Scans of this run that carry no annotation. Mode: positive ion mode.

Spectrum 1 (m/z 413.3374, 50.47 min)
56.9330	57
70.9650	90
81.0000	32
101.0330	47
111.0770	77
128.9600	100
171.1210	28
295.1671	46
301.2361	29
358.0291	48

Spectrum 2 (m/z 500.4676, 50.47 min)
74.0701	100
75.0280	28
102.1200	28
203.1290	8
360.0100	6
412.4730	8
428.9420	8
476.0780	7
477.7050	7
483.3610	10

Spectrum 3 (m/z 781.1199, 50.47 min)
184.1511	16
383.7980	12
467.7980	28
486.5731	10
509.8410	23
524.9380	18
552.1080	100
556.9410	8
583.8721	19
722.5790	11

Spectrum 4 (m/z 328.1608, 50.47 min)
56.9930	4
72.9470	6
91.0850	7
98.9660	12
102.0721	6
221.1090	70
224.9450	22
239.0870	100

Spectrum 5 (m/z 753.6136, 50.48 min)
86.0960	4
184.1030	100
185.1350	30
186.0761	15
570.5990	4

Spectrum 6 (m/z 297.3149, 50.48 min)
55.0121	26
56.9560	41
68.9301	21
72.9570	30
91.0320	25
97.1311	18
225.0560	38
226.9671	100
280.9840	17
283.0120	21

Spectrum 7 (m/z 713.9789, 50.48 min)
354.7401	53
398.8130	44
424.7050	98
466.8110	56
508.8120	89
512.7770	61
541.0120	83
577.0250	100
590.1110	60
603.9870	63

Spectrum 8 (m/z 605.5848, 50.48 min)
66.9580	14
80.9960	16
95.1260	19
97.1021	21
111.0950	14
299.2690	100
346.2850	77
457.8900	13
514.8961	12
570.5370	74

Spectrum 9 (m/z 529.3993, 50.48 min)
102.0500	100
103.0740	27
104.0940	19
184.1340	39
511.4741	5

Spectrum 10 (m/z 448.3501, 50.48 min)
71.0880	15
72.9391	15
85.0920	28
149.0300	100
149.9050	31
166.9461	14
360.8220	13
361.1790	11
361.7070	11
362.1010	33

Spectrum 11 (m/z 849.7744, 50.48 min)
119.1201	26
184.0780	56
549.7820	58
550.4221	80
550.7990	73
552.6500	41
575.4700	32
576.3990	100
576.8220	28
578.6240	62

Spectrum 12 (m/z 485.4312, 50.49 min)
58.9701	87
80.9340	10
88.8851	13
102.1100	100
202.1171	20
283.1340	10
357.6900	11
373.7030	29
405.7761	16
421.2691	14

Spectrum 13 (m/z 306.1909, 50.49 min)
54.9010	5
70.9491	4
72.9791	7
88.0110	42
99.1021	100
113.1030	4

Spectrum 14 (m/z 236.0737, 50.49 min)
57.0121	100
58.0320	23
76.9450	12
95.0351	35
102.0960	38
140.8970	43
178.0321	10
179.1140	37
180.1360	72
219.0360	86

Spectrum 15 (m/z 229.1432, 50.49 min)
54.9111	16
57.0350	8
69.0060	29
83.0830	13
88.0360	16
95.0990	12
100.0650	100
114.0900	15
115.0701	17
151.0590	14

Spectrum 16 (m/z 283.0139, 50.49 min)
54.9621	10
88.1230	35
142.0350	100

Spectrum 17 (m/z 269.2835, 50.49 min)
54.9170	36
56.9520	19
68.9621	7
71.0181	5
83.0340	8
97.0450	7
99.1050	100
125.0191	6
241.0560	6

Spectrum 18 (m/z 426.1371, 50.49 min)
101.0380	20
102.0220	5
228.9251	19
270.9181	14
271.2541	7
351.2010	4
354.9200	4
355.7321	100
383.8571	21
409.2130	9

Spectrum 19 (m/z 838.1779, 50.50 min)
102.1180	85
184.0330	33
384.8900	12
511.1381	26
525.8961	23
552.9370	100
553.3470	27
584.4640	13
585.0700	13
838.1680	22

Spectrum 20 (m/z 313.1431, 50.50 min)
56.9110	43
91.0250	79
92.0530	47
121.0581	45
139.1371	100
149.0420	82
149.9651	36
151.0000	34
203.0531	89
226.1541	40

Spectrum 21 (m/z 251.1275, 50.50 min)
56.9500	15
58.9821	100
95.0690	10
98.9321	17
117.0090	5
120.0690	11
148.9881	24
153.0100	5
195.1770	4
232.9570	7

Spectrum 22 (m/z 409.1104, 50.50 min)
57.0100	7
96.9660	6
101.1041	4
229.0020	100
231.0270	7
246.8671	6
270.8460	27
271.1461	49
349.1630	4

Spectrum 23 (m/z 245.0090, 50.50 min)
54.9291	99
82.9691	83
84.0870	61
95.1071	35
99.1031	100
118.9610	86
161.0180	53
162.8911	44
189.0970	39
216.9821	40

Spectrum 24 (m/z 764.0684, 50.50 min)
88.0111	17
102.0590	100
111.0350	6
203.1221	6
433.8191	9
531.2510	7
619.3401	6
620.6220	6
620.9800	7
747.1750	7

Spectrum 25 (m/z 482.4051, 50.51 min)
89.0011	100
102.1221	25
104.0211	32
133.0910	84
177.0051	24
283.0070	43
354.7671	21
371.0860	24
464.4030	24
465.2471	32

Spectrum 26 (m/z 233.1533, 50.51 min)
56.9600	100
59.0401	49
105.0571	29
106.8660	35
121.1010	35
131.0500	26
144.9980	26
159.1270	35
177.0401	40
214.9220	41

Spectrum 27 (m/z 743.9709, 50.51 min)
427.4621	15
427.8470	18
454.7260	55
469.6830	27
483.7510	14
496.8281	48
511.8800	80
525.9310	17
538.8521	65
620.8671	100

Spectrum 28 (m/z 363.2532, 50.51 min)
56.9621	31
148.9131	100
250.8960	8

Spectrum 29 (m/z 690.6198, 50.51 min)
147.1091	10
161.0580	15
174.9850	14
183.8920	16
217.1440	7
243.3000	8
369.3040	100
369.7621	8
539.7340	11
549.1431	16

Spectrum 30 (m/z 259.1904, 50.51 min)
54.9850	100
56.9631	81
68.9240	62
99.0350	76
111.0451	74
123.0540	91
129.0640	59
175.0910	66
189.0540	83
203.1071	62

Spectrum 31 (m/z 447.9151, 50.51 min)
74.9290	23
99.0060	100
208.7940	63
211.0080	16
318.9800	20
320.9830	56
359.7791	18
360.8501	21
361.8881	42
362.2090	47

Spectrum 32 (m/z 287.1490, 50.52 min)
68.9990	91
95.0070	31
99.0020	100
109.1030	26
123.1510	37
124.9940	25
134.8810	24
149.0841	27
175.0860	20
269.1650	68

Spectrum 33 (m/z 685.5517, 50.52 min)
102.1360	5
149.0591	6
272.2241	7
299.2650	4
355.0670	8
355.9001	9
358.9770	17
430.2160	4
570.6040	100
667.4740	5

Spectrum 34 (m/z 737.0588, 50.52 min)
102.0640	100
184.0971	9
385.3461	6
427.7010	7
511.7621	11
526.8781	14
539.5920	7
553.0450	7
554.0240	39
659.8661	7

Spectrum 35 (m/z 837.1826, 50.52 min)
184.0200	100
354.7790	18
356.9840	32
399.6730	22
481.8231	21
552.0810	60
651.9750	24
689.9970	21
777.2700	29
837.1830	26

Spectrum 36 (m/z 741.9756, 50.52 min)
101.9610	40
183.9990	100
184.9940	43
409.9531	61
438.8260	58
466.4491	72
493.7810	93
508.8730	52
535.7320	60
617.8231	85

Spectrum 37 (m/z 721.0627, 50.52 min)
88.1190	100
89.0701	12
386.7900	11
473.8170	15
487.4520	12
513.0991	12
513.4871	11
535.0910	15
541.8350	18
621.8680	12

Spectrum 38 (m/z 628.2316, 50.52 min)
223.0030	66
225.0501	74
226.1031	46
239.2950	51
241.0610	100
294.8240	37
297.2520	45
301.2190	43
342.1610	47
357.0970	37

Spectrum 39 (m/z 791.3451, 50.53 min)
102.0660	37
142.0620	8
183.9890	100
230.9531	6
314.2751	33
315.2140	34
422.8380	7
521.4090	8
651.5490	9
775.3400	20

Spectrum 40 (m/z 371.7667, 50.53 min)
73.0710	9
91.0911	6
286.0520	8
355.9570	11
357.7361	100

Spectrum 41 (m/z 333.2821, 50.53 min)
56.9090	24
71.0680	31
80.9870	34
95.0710	38
96.9941	31
99.0431	29
132.9940	49
148.9711	25
197.0300	100
291.0540	24

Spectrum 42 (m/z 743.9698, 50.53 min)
286.2820	90
414.7101	55
456.7760	68
471.8670	52
498.8010	44
513.7021	57
514.1350	34
528.0250	48
540.8710	88
622.7881	100

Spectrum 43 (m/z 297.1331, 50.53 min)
57.0170	32
68.9510	21
70.9760	13
73.0100	27
90.9651	26
224.9700	35
226.0290	11
227.0190	100
229.0260	18
281.0410	10

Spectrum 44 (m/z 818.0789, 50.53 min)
184.0730	100
401.0880	21
479.9821	22
523.7731	30
525.9290	68
526.7390	27
539.9150	32
553.0521	58
584.8880	34
757.7630	25

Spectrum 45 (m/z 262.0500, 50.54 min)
57.0460	18
99.1060	100
149.0430	14
158.9170	21
159.9720	23
177.8931	75
184.9510	15
216.2430	13
217.8770	30
244.1630	17

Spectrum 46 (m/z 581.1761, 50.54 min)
353.9950	32
381.8091	83
382.2350	16
411.0991	28
412.1090	31
423.6810	64
424.1200	29
438.9670	28
465.8250	100
507.8370	30

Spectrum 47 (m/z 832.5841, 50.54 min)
72.9840	16
146.9261	18
184.0820	100
221.1370	18
225.1610	16
239.1430	19
298.9680	43
355.1100	85
359.0421	23
649.5360	40

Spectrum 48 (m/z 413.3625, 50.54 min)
56.9880	11
71.0630	23
83.0230	8
85.1171	17
102.1090	100
111.0720	26
128.9441	14
295.1230	9
357.8860	38
385.7650	11

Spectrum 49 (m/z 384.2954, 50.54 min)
58.9680	100
96.9750	26
102.0970	59
111.1130	45
116.9960	23
175.1321	32
213.9770	43
321.3330	36
328.0030	27
338.1730	22

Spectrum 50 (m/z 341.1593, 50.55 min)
56.9961	22
73.0520	63
91.0130	53
93.0930	27
98.9530	19
102.1011	58
105.0280	61
163.0660	100
255.0130	42
326.9120	37

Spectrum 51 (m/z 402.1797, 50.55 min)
56.9321	75
70.9680	75
148.9950	80
223.1460	100
226.0760	73
226.9600	61
234.1061	79
297.1280	86
298.1420	94
363.0591	62

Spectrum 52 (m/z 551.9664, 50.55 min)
223.0891	20
239.0450	36
241.0771	23
297.0790	19
355.8210	25
383.7570	100
425.7150	44
426.1090	21
467.9930	30
510.0031	18

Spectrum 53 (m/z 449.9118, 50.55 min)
73.0010	19
98.9800	100
102.0750	44
208.9990	30
210.9331	29
212.7930	17
320.8550	31
323.1200	14
355.0980	49
414.9020	17

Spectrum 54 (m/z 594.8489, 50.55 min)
356.6730	46
400.8500	81
428.7350	100
442.6830	41
456.7870	34
470.9140	42
484.7560	57
485.8200	55
498.7230	42
512.6931	31

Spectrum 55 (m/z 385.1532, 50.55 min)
149.0710	25
223.0900	40
224.8170	30
225.1220	34
226.0240	23
227.1070	100
241.0930	41
298.1540	27
301.0751	23
358.7770	45

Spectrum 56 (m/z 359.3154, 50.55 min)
57.0121	5
71.0590	5
81.0890	5
95.0790	6
99.0260	100
100.0831	42
226.1340	7
270.1581	18
341.2650	6
359.3170	5

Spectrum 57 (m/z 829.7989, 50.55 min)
81.0461	10
184.0090	44
299.1890	5
523.4730	40
523.9190	5
570.5770	100
571.1100	12
646.4040	7
673.6330	6

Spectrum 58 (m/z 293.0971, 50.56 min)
57.0170	14
58.9300	16
68.9890	6
101.1021	100
123.0370	68
148.9830	20
163.0180	10
209.1530	10
250.9671	12
275.2490	6

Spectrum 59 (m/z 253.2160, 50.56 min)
56.9360	52
68.9530	28
81.0590	21
85.0990	24
95.0450	29
99.0780	77
123.1000	24
141.0120	52
179.1761	27
197.1110	100

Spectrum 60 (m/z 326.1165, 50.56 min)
57.0021	7
59.0140	25
88.0331	5
89.0681	5
121.0211	4
183.0780	6
241.9530	100
284.0430	8

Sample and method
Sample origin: Homo sapiens
Instrument: Orbitrap Eclipse
Material: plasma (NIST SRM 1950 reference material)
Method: MS/MS in quadrupole linear ion trap
Dataset: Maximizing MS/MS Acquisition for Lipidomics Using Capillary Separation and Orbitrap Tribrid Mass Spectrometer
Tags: lipidomics, nanoLC, tribrid instrument
Accession: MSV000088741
